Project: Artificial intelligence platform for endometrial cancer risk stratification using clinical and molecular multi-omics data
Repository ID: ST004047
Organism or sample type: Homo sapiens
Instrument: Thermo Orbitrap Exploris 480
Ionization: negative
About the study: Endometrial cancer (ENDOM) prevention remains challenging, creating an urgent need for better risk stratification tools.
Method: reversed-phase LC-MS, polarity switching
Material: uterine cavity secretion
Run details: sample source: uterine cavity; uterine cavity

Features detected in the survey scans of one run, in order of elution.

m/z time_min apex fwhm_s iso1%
462.191 5.11 1.1e6 9 18
485.166 5.11 1.0e6 5 31
261.134 5.13 2.1e6 3 13
197.082 5.13 1.9e6 4 -
101.061 5.13 1.7e6 5 8
420.124 5.13 5.3e5 4 -
241.073 5.14 2.3e6 4 12
107.050 5.14 1.8e6 3 -
190.087 5.14 9.4e5 5 -
234.077 5.14 7.4e5 6 -
254.103 5.14 6.8e5 3 -
79.957 5.15 7.2e5 3 -
317.114 5.16 8.6e5 6 -
434.160 5.16 7.8e5 4 -
284.094 5.16 7.2e5 3 -
202.091 5.16 6.6e5 3 -
273.124 5.17 1.2e6 3 17
518.235 5.17 8.5e5 6 61
260.054 5.17 6.3e5 3 -
83.050 5.17 5.2e5 5 -
200.129 5.18 4.9e6 3 9
297.134 5.18 3.9e6 4 16
254.067 5.18 2.8e6 4 -
210.077 5.18 1.9e6 4 -
429.141 5.18 5.7e5 5 -
96.970 5.19 1.5e6 36 -
94.981 5.19 5.7e5 37 -
107.050 5.20 3.9e6 6 9
381.107 5.20 2.4e6 4 17
315.135 5.20 2.0e6 4 18
79.957 5.20 1.6e6 5 -
403.089 5.20 8.3e5 4 34
391.137 5.20 7.6e5 3 -
397.003 5.20 6.4e5 4 -
1071.834 5.20 5.4e5 3 206
271.985 5.21 3.1e6 7 9
971.987 5.21 1.4e6 3 103
124.007 5.21 1.1e6 6 -
736.315 5.21 1.1e6 3 55
377.031 5.21 1.1e6 3 -
